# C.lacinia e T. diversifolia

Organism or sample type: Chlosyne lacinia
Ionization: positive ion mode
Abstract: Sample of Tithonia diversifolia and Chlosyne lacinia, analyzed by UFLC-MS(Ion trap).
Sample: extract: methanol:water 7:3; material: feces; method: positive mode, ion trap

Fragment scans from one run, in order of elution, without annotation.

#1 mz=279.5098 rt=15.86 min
(149.1107 0.623) (173.0856 0.018) (189.1483 0.012) (201.1290 0.138) (205.2020 0.338) (219.1164 1.000) (220.1103 0.014) (221.0543 0.021)

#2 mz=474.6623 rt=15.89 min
(135.1479 0.016) (147.1356 0.030) (159.1346 0.011) (163.1920 0.035) (195.1788 0.025) (199.2365 0.015) (207.2278 0.029) (211.1794 0.037) (213.2418 0.024) (221.0890 0.023) (241.2207 0.046) (253.1480 0.020) (259.2863 0.071) (277.3036 1.000) (295.3024 0.716) (301.2420 0.016) (321.2217 0.042) (354.3359 0.014) (421.4150 0.037) (457.3222 0.156)

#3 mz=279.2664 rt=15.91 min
(147.1476 0.030) (149.1156 0.764) (160.1483 0.039) (164.0546 0.078) (191.1160 0.014) (194.2419 0.028) (201.1110 0.251) (203.1796 0.034) (204.8294 0.039) (205.1455 0.399) (219.0933 1.000) (223.2416 0.032) (231.2735 0.032) (233.1483 0.026) (247.1471 0.010)

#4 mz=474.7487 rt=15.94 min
(159.1978 0.057) (177.1881 0.020) (195.2106 0.026) (199.1483 0.016) (228.2773 0.014) (229.2108 0.014) (241.2753 0.086) (259.2759 0.112) (277.2728 1.000) (292.1801 0.016) (295.2980 0.729) (295.6997 0.017) (295.9370 0.018) (321.2575 0.147) (337.3993 0.032) (413.2420 0.018) (421.2777 0.055) (429.1796 0.015) (432.3359 0.016) (439.4651 0.031) (456.2731 0.012) (457.4291 0.084)

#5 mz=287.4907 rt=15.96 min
(123.0546 0.030) (131.1729 0.047) (147.1872 0.042) (149.1944 0.084) (157.1844 0.092) (159.1862 0.077) (177.2247 0.033) (185.2324 0.052) (187.2109 0.194) (189.1736 0.073) (193.1557 0.055) (201.2109 0.053) (203.2439 0.032) (213.2498 0.313) (216.7735 0.031) (217.0973 0.041) (227.2753 0.057) (243.1494 0.035) (245.2560 0.028) (257.2762 0.077) (259.3209 0.096) (269.2922 1.000)

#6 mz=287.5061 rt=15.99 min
(123.1453 0.031) (145.1591 0.070) (161.1748 0.080) (165.2104 0.025) (167.0812 0.046) (175.1719 0.091) (188.2422 0.022) (195.1839 0.023) (199.2528 0.118) (201.2314 0.063) (205.2459 0.046) (213.2525 0.487) (217.2741 0.038) (227.2725 0.179) (229.2202 0.021) (231.2400 0.117) (241.2967 0.071) (243.2775 0.092) (257.2995 0.048) (259.3121 0.034) (269.3052 1.000) (269.8989 0.040)

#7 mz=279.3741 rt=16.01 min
(95.1163 0.028) (149.0812 0.924) (197.0856 0.033) (201.1319 0.257) (205.0925 0.325) (219.1197 1.000) (238.0542 0.035) (243.3042 0.035)

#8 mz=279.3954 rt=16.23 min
(149.1144 0.658) (159.1480 0.043) (161.0857 0.028) (167.1482 0.039) (187.1485 0.036) (201.1644 0.181) (205.1355 0.400) (215.0846 0.011) (219.1163 1.000) (221.2420 0.081) (225.1790 0.024) (243.1176 0.040) (261.2315 0.089)

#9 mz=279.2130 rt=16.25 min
(136.0857 0.018) (146.0542 0.042) (149.1658 0.914) (165.2110 0.017) (201.1308 0.098) (205.1046 0.378) (219.0981 1.000) (223.2733 0.035) (243.1478 0.020) (260.2866 0.027)

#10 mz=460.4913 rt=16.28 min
(133.1138 0.019) (161.2104 0.011) (163.2119 0.064) (175.1795 0.028) (219.2737 0.023) (233.2731 0.018) (251.2278 0.042) (265.2421 0.012) (281.3276 1.000) (282.0548 0.023) (301.2731 0.027) (364.1793 0.024) (371.3672 0.017) (389.4106 0.025) (407.3984 0.021) (415.2780 0.021) (417.3045 0.032) (425.3669 0.014) (442.3033 0.067) (442.8991 0.029) (443.3078 0.228)

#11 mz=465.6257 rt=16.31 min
(203.0540 0.032) (303.3357 0.063) (357.0846 0.023) (359.1798 0.037) (365.1158 0.024) (419.3049 0.058) (429.3352 0.020) (435.3352 0.128) (436.2730 0.034) (446.9742 0.131) (447.3442 1.000) (448.1485 0.047) (448.8353 0.046)

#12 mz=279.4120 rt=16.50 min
(149.1575 0.866) (201.0811 0.256) (205.1295 0.534) (215.2105 0.019) (219.1343 1.000) (223.1170 0.022) (233.2098 0.011) (261.2735 0.037)

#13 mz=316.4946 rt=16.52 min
(134.1796 0.116) (151.1250 0.059) (165.2104 0.039) (191.2422 0.096) (215.2733 0.051) (234.1168 0.034) (245.3005 0.070) (250.3046 0.104) (252.1174 0.038) (263.2570 0.161) (274.2726 0.033) (284.1649 0.029) (298.3280 1.000) (299.3351 0.019) (301.2411 0.019)

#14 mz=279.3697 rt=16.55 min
(149.1121 0.671) (161.1482 0.035) (173.2108 0.041) (201.0848 0.189) (205.1506 0.494) (219.1552 1.000) (223.1179 0.018) (238.1087 0.021) (259.0234 0.040) (261.2305 0.041)

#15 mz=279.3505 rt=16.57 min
(141.1483 0.026) (147.1837 0.070) (149.1005 0.662) (167.0546 0.032) (183.1793 0.010) (187.2253 0.031) (201.1492 0.255) (202.2109 0.033) (205.1182 0.251) (215.1796 0.040) (219.1577 1.000) (223.0965 0.033) (237.2105 0.027) (243.2884 0.092) (251.9611 0.019) (261.3000 0.258)

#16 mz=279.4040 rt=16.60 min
(109.1480 0.064) (139.1484 0.018) (149.1285 0.622) (167.0424 0.110) (167.2069 0.021) (173.1795 0.029) (177.1793 0.044) (187.2021 0.084) (191.2107 0.068) (201.0671 0.211) (204.8736 0.101) (205.1154 0.280) (209.2414 0.043) (219.1157 1.000) (243.2462 0.139) (261.2542 0.409)

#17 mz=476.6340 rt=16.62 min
(153.1796 0.023) (161.1840 0.050) (179.2239 0.036) (183.2046 0.018) (185.0860 0.025) (187.1523 0.017) (205.2313 0.025) (211.2108 0.028) (219.2032 0.041) (223.0859 0.011) (243.2853 0.168) (272.1484 0.012) (279.2855 0.375) (297.2985 1.000) (298.2794 0.013) (393.3983 0.017) (405.3161 0.021) (458.3983 0.020) (458.9925 0.014) (459.3584 0.086)

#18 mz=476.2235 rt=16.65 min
(135.1483 0.019) (147.1849 0.013) (151.1927 0.020) (161.1920 0.021) (173.2204 0.040) (183.1264 0.020) (195.2157 0.025) (201.2384 0.033) (209.2688 0.014) (228.1480 0.015) (243.2761 0.089) (261.3092 0.172) (279.3088 0.445) (297.2761 1.000) (297.9252 0.018) (298.7728 0.012) (309.3043 0.014) (423.3671 0.012) (458.1306 0.017) (459.3377 0.156) (459.8731 0.030)

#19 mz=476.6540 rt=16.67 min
(161.1971 0.050) (165.1538 0.023) (171.1796 0.011) (181.2077 0.015) (183.2106 0.020) (191.2349 0.020) (201.1167 0.010) (215.2108 0.011) (223.2314 0.028) (235.1228 0.014) (243.2283 0.148) (254.0230 0.014) (261.3011 0.203) (279.3024 0.389) (290.1429 0.012) (297.3075 1.000) (363.2741 0.024) (441.3683 0.020) (459.0000 0.017) (459.3664 0.049)

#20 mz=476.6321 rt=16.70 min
(147.0067 0.025) (161.1694 0.032) (163.1799 0.014) (173.2192 0.037) (175.1485 0.013) (179.1930 0.032) (223.1873 0.019) (243.2516 0.106) (261.3112 0.232) (279.3113 0.481) (297.3215 1.000) (313.0234 0.022) (333.2106 0.013) (405.3577 0.034) (457.9607 0.011) (458.4608 0.012) (459.3569 0.131) (462.3369 0.019)

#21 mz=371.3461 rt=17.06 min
(129.1176 1.000) (147.1442 0.541) (197.2421 0.033) (236.2734 0.014) (241.1791 0.289) (246.1483 0.064) (259.2848 0.257) (259.7130 0.055) (265.1791 0.047) (275.1483 0.050) (335.3671 0.037) (353.3604 0.084) (354.2733 0.104) (355.1682 0.055)

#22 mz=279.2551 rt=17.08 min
(149.1268 0.458) (167.0859 0.043) (177.1786 0.014) (189.1481 0.024) (191.1848 0.017) (200.1172 0.035) (201.1471 0.217) (205.1452 0.320) (215.2108 0.055) (219.1381 1.000) (222.2106 0.018) (233.2111 0.035) (242.1171 0.041) (243.0856 0.016)

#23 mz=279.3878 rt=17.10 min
(149.1105 0.780) (173.0544 0.010) (187.2107 0.028) (201.1047 0.050) (205.1125 0.383) (215.1481 0.021) (219.1225 1.000) (223.1171 0.044) (225.0855 0.019) (237.1170 0.080) (261.2100 0.027)

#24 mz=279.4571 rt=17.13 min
(149.1564 0.494) (173.1479 0.010) (191.2195 0.053) (201.1299 0.144) (205.1675 0.202) (219.1031 1.000) (269.7106 0.048)

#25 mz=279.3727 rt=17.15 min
(149.1056 0.659) (183.0547 0.018) (187.1403 0.027) (201.0822 0.244) (205.1539 0.350) (219.1216 1.000) (223.1480 0.035) (261.2111 0.011) (262.0858 0.026)

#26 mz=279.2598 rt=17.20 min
(149.0989 0.556) (166.9920 0.012) (191.2109 0.024) (201.1093 0.155) (204.8247 0.042) (205.2052 0.352) (219.1395 1.000) (225.0864 0.053) (258.2734 0.011) (260.2414 0.012) (260.9917 0.033)

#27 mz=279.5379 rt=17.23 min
(149.1322 0.385) (159.1169 0.028) (201.0970 0.126) (205.1314 0.259) (219.1228 1.000) (223.2263 0.037) (250.0227 0.014)

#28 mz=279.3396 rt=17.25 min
(149.1322 0.909) (151.1478 0.019) (191.1516 0.052) (201.1628 0.289) (204.9373 0.126) (205.1719 0.231) (219.1047 1.000) (223.2107 0.038) (261.1662 0.015)

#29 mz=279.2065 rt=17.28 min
(149.0862 0.857) (167.0617 0.031) (201.1016 0.271) (205.1095 0.266) (219.1109 1.000) (223.2105 0.040) (233.1483 0.016)

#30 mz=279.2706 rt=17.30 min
(149.0958 0.797) (167.1473 0.011) (191.1172 0.014) (200.9878 0.102) (201.1963 0.071) (205.1905 0.326) (215.0547 0.028) (218.1476 0.019) (219.1111 1.000) (220.2418 0.026) (221.2725 0.015) (260.2730 0.019)

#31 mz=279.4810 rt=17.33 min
(119.1483 0.026) (149.1413 0.793) (163.2107 0.029) (172.0860 0.011) (175.1798 0.016) (201.1364 0.234) (202.0545 0.041) (205.1279 0.296) (219.1349 1.000) (223.2107 0.015) (233.2423 0.024) (237.2422 0.020) (243.2484 0.052) (261.1495 0.019)

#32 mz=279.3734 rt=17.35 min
(135.0542 0.038) (138.1797 0.020) (149.1352 0.566) (169.1477 0.016) (173.0852 0.017) (201.1081 0.285) (205.0622 0.269) (219.1200 1.000) (258.1784 0.010) (260.1530 0.025) (261.0857 0.031) (261.3130 0.031)

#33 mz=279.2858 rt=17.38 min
(149.1410 0.756) (190.9910 0.032) (205.1479 0.251) (219.1038 1.000) (237.9923 0.025) (242.0539 0.026)

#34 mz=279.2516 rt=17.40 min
(149.1158 0.614) (171.0233 0.022) (181.1167 0.022) (191.1263 0.089) (201.1124 0.243) (205.1637 0.197) (207.1485 0.016) (219.1396 1.000) (243.1783 0.023) (260.2108 0.039) (261.0297 0.020)

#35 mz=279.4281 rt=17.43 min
(135.1484 0.044) (149.1270 0.768) (150.1167 0.032) (167.0545 0.021) (201.1593 0.337) (205.1174 0.325) (219.1271 1.000) (223.2109 0.017) (243.2444 0.109) (261.2733 0.036)

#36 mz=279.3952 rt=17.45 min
(149.1308 0.488) (191.1172 0.015) (201.1109 0.147) (205.1383 0.297) (219.1276 1.000) (220.0856 0.013) (223.0860 0.026) (261.3045 0.026)

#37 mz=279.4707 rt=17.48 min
(123.1469 0.012) (149.1177 0.530) (150.1167 0.035) (169.1472 0.014) (191.1473 0.066) (201.1214 0.252) (204.8233 0.116) (205.1099 0.152) (219.1315 1.000) (223.0856 0.023)

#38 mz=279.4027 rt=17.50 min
(149.1286 0.710) (159.0546 0.025) (163.0236 0.023) (189.0234 0.019) (201.1390 0.104) (205.1337 0.179) (219.0966 1.000) (220.1168 0.014) (221.0546 0.015) (223.2821 0.026) (260.3046 0.018) (261.2421 0.056)

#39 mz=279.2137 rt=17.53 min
(149.0980 0.542) (151.1175 0.019) (176.9607 0.043) (183.1478 0.016) (201.1238 0.242) (205.1656 0.448) (219.1142 1.000) (261.3075 0.046)

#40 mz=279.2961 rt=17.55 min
(149.1357 0.496) (151.1483 0.016) (201.0912 0.121) (205.1224 0.273) (215.1957 0.055) (219.1328 1.000) (223.0985 0.022) (233.1171 0.022) (243.1489 0.023)

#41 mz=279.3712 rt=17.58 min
(149.1720 0.944) (161.1796 0.044) (167.0233 0.045) (191.0576 0.066) (201.1428 0.314) (205.1765 0.230) (219.1456 1.000) (236.2404 0.011) (249.1794 0.056) (260.9936 0.035)

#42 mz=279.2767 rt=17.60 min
(149.1599 0.552) (167.0960 0.112) (173.0544 0.035) (201.1275 0.258) (205.0994 0.226) (219.1237 1.000) (222.2735 0.029) (242.1478 0.024)

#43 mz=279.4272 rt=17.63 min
(111.1482 0.025) (149.1247 0.676) (154.0858 0.016) (167.1593 0.034) (191.1592 0.026) (201.1530 0.092) (204.9601 0.280) (205.1886 0.037) (215.1170 0.031) (219.1208 1.000) (223.1581 0.026) (233.2420 0.028) (237.0857 0.042) (243.1863 0.037)

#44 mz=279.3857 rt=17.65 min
(149.1055 0.802) (167.1792 0.035) (173.1796 0.075) (201.1270 0.196) (205.0860 0.290) (219.1229 1.000) (223.1166 0.035) (233.1482 0.092) (242.2110 0.033)

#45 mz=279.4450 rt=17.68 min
(149.1029 0.371) (173.0860 0.020) (201.1520 0.195) (205.1701 0.213) (219.1182 1.000) (220.0546 0.024) (221.2110 0.023) (223.1910 0.054) (260.8978 0.016) (261.2743 0.011)

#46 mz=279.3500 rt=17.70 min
(149.0975 0.466) (150.0863 0.027) (191.2421 0.013) (201.1436 0.157) (205.1130 0.213) (209.2422 0.017) (219.1372 1.000) (223.1071 0.020) (233.1171 0.015) (256.0234 0.021) (260.2420 0.021) (261.1221 0.082) (269.7109 0.022)

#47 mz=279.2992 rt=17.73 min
(149.1282 0.633) (167.0855 0.014) (191.0830 0.041) (201.1047 0.117) (205.1573 0.344) (215.2108 0.037) (219.1310 1.000) (223.1938 0.077) (233.0856 0.035) (236.1790 0.012) (260.2699 0.087)

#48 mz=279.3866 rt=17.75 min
(149.0977 0.795) (159.0853 0.020) (169.0860 0.045) (201.1340 0.122) (204.9356 0.386) (205.1602 0.171) (219.1243 1.000) (223.0960 0.094) (243.1470 0.026) (251.1470 0.017) (261.2721 0.017)

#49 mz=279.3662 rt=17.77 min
(149.1490 0.472) (191.1483 0.033) (201.1021 0.215) (205.1213 0.172) (219.1172 1.000) (233.2730 0.029) (243.2733 0.028)

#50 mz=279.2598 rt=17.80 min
(149.1051 0.452) (165.1794 0.014) (166.9597 0.011) (201.1042 0.134) (205.1618 0.302) (219.1283 1.000) (223.1483 0.034) (237.9924 0.018)

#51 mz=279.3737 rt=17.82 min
(149.1040 0.723) (167.0546 0.029) (191.0535 0.015) (201.1043 0.285) (205.1322 0.346) (219.0744 1.000) (243.2737 0.070) (261.3046 0.021)

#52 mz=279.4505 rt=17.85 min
(145.1485 0.020) (149.1068 0.573) (173.1789 0.011) (191.1170 0.020) (199.1365 0.014) (201.0997 0.318) (205.1086 0.256) (215.2108 0.019) (219.1152 1.000) (237.1644 0.025) (243.0858 0.014) (261.2646 0.032)

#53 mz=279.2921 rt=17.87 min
(149.0966 0.504) (164.1791 0.010) (167.1634 0.015) (191.1801 0.023) (201.1212 0.139) (205.1349 0.096) (215.1793 0.027) (219.1137 1.000) (220.1050 0.018) (223.0856 0.016) (258.9295 0.010)

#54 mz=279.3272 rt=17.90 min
(149.1327 0.345) (167.1790 0.016) (173.1166 0.022) (201.1566 0.156) (205.1399 0.197) (215.1480 0.038) (219.1107 1.000) (220.0867 0.012) (237.9914 0.011) (242.2106 0.039) (255.7735 0.030) (256.9293 0.016) (261.2103 0.017)

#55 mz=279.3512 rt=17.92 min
(149.1107 0.469) (201.1184 0.211) (205.1568 0.196) (219.1092 1.000) (223.2104 0.024)

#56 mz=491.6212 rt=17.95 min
(149.1835 0.114) (163.1145 0.033) (167.1461 0.032) (177.2137 0.065) (219.2420 0.056) (267.2845 0.213) (275.3408 0.385) (281.3505 0.124) (299.2680 0.116) (311.3531 1.000) (323.2420 0.039) (329.1503 0.028) (331.7421 0.063) (391.3651 0.045) (403.3047 0.053) (419.3717 0.061) (425.3694 0.041) (432.2107 0.051) (437.2941 0.046) (437.4857 0.048) (455.4168 0.044) (473.3932 0.096)

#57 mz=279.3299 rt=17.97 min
(91.1107 0.024) (127.0742 0.014) (147.0229 0.024) (149.1105 0.548) (173.1474 0.011) (201.1519 0.167) (205.1490 0.357) (219.1172 1.000) (223.0902 0.025) (233.2418 0.033) (243.2734 0.025) (255.8354 0.024) (259.7107 0.041) (261.1804 0.018)

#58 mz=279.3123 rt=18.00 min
(121.0523 0.037) (149.1402 0.485) (159.1790 0.032) (167.0746 0.035) (189.9628 0.033) (191.1169 0.040) (201.1245 0.148) (204.8019 0.121) (205.1359 0.367) (209.0856 0.013) (215.1570 0.063) (219.0930 1.000) (223.2422 0.040) (225.2721 0.016)

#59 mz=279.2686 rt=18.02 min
(149.1497 0.717) (197.2408 0.019) (201.1995 0.079) (205.1145 0.438) (209.1482 0.058) (219.1727 1.000) (236.2105 0.039) (243.2541 0.141) (249.2729 0.032) (261.1795 0.050)

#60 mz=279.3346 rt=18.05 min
(149.1151 0.643) (191.1341 0.057) (201.1225 0.218) (205.0559 0.238) (215.1799 0.013) (219.0975 1.000) (243.2420 0.023) (261.2343 0.043)

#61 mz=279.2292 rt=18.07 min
(149.1288 0.492) (167.1479 0.010) (201.1021 0.086) (205.1196 0.260) (219.1469 1.000) (221.1609 0.033) (227.1483 0.025) (235.2108 0.035) (237.1482 0.014) (251.0855 0.011) (256.0549 0.011) (261.1800 0.016)

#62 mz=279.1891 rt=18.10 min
(149.1173 0.478) (201.1202 0.119) (204.1476 0.021) (205.1810 0.142) (219.1322 1.000) (243.0537 0.012) (256.1093 0.048)

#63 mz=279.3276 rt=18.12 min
(149.1067 0.278) (167.2106 0.011) (199.1171 0.018) (201.1246 0.178) (203.0857 0.019) (204.8005 0.016) (205.1662 0.196) (219.1510 1.000) (220.1478 0.011) (250.2417 0.024) (255.8666 0.015) (261.1704 0.040)
